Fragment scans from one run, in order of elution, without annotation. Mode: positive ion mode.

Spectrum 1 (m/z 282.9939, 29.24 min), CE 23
68.9177|84
109.8420|94
223.7989|100

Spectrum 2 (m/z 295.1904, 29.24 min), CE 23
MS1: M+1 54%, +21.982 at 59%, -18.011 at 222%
53.1455|50
54.9705|60
62.3176|51
62.6798|55
65.6887|57
65.9872|53
104.5761|57
164.9207|100

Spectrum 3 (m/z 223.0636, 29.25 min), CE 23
54.9459|12
62.9308|13
73.0998|13
135.8913|13
156.9937|13
176.9877|13
215.1598|14
223.0638|100

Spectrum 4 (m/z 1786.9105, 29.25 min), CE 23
443.1599|84
452.9870|87
939.3745|92
1122.4226|100

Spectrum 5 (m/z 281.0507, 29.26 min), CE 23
69.9227|49
83.9483|53
88.0905|52
122.0367|44
126.0118|55
191.9335|47
201.2226|45
202.0655|99
215.9487|50
221.1722|48
281.0516|100

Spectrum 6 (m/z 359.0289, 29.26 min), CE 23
76.0376|95
88.9005|87
124.0790|98
200.1936|100

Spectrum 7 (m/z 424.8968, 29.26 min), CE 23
130.8879|93
134.0770|92
138.9824|100
288.2566|90
297.1773|100

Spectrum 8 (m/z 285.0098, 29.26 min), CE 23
58.9291|89
72.9844|91
86.0692|100
145.1335|87
184.0630|82

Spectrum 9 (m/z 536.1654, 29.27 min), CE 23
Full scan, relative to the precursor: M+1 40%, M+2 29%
60.9375|21
159.9855|19
209.9497|26
281.0516|22
299.0616|100
362.9314|21
415.0367|36

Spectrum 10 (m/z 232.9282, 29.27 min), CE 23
70.0654|100
142.1048|97

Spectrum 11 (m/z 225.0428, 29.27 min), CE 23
56.0369|42
225.0432|100

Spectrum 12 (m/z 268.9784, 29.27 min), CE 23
80.1116|91
92.9855|98
108.0226|91
164.8115|89
196.0985|100
207.7884|96

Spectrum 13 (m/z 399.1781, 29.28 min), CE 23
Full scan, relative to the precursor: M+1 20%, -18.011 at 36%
50.3422|3
57.1016|3
61.8476|3
108.4387|3
118.3552|3
154.4747|3
164.9047|3
325.5795|3
399.1778|100

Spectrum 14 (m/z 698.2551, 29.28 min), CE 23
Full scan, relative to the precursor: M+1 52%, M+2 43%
115.0882|29
222.0856|32
239.0945|55
295.1035|76
299.8481|33
369.1219|100
400.0274|32
450.1568|36
610.5975|37

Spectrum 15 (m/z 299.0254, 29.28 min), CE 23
55.0794|91
78.0875|100
152.8630|88

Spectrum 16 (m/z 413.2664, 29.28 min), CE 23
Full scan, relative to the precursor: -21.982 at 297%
61.9316|20
75.0902|23
96.9249|26
97.9939|24
114.0601|22
165.2128|23
213.8087|24
278.1321|25
285.1721|21
338.7552|20
413.2653|100

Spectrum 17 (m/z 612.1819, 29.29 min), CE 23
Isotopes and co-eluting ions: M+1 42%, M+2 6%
65.9216|44
88.8911|38
214.1958|43
356.0718|94
357.0677|100
358.0697|81
370.1891|44
588.6503|41

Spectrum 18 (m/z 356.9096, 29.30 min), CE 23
50.0331|41
73.0467|41
88.9309|35
115.0030|30
115.9163|35
146.9380|36
172.8846|33
285.0100|38
287.0069|100
321.1943|33

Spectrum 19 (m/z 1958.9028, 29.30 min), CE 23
153.9791|78
186.6337|93
223.4630|100
266.5263|85
1264.2357|87

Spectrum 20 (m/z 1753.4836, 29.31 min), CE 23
166.1295|76
176.8138|80
192.1232|76
212.8619|76
260.1012|80
380.0183|91
496.1652|89
589.5679|85
674.1374|100

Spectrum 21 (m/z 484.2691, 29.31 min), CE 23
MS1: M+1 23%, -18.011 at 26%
72.8932|76
118.0060|76
203.7861|87
297.1441|76
484.2742|100

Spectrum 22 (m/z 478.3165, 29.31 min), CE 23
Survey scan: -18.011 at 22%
59.9973|88
71.0593|77
103.0593|89
327.7900|100
449.8218|90

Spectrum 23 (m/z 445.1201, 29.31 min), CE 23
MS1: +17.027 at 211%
59.9420|38
88.9780|45
230.1080|40
264.0180|38
325.9969|42
359.0288|100

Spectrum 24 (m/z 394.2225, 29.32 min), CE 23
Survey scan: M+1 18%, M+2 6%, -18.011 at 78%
51.0465|94
68.0633|80
214.8942|76
228.0352|95
294.3311|100

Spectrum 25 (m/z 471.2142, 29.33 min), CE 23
83.4715|34
174.6765|36
224.6798|34
230.2867|37
471.2152|100

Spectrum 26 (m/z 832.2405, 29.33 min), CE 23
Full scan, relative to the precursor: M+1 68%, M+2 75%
164.9210|7
187.7761|7
221.0846|17
239.0954|13
281.0524|13
299.0620|30
331.7064|7
355.0700|100
359.0291|9
368.9715|7
415.0375|10
429.0891|16
480.5162|9
607.8541|8

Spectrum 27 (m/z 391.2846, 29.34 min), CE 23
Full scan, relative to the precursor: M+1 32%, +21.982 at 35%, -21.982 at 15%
50.2271|100
59.2112|83
67.7272|94
71.7980|93
103.2914|90
112.2807|86
114.1065|80
117.4108|92
137.5361|78
148.9310|87

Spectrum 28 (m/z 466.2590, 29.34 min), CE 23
60.0477|79
86.9710|100
91.1113|77
321.9138|83

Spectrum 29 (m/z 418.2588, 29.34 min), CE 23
65.0880|72
198.9787|100
250.8844|74
272.9134|72
350.0264|79
392.2843|79

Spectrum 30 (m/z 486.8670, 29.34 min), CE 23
66.9858|88
69.8838|91
96.0692|92
126.1171|100
180.0695|87
292.9334|91

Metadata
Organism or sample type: Homo sapiens
Instrument: Thermo Orbitrap Exploris 240
Study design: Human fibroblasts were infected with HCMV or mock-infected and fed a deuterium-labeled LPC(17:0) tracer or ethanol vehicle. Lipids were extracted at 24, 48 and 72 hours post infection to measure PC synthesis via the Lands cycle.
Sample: treatment: mock infection; strain: HFF-hTERT fibroblasts; material: cultured fibroblast cells; time: 24 hours post infection; infection status: Uninfected
Study: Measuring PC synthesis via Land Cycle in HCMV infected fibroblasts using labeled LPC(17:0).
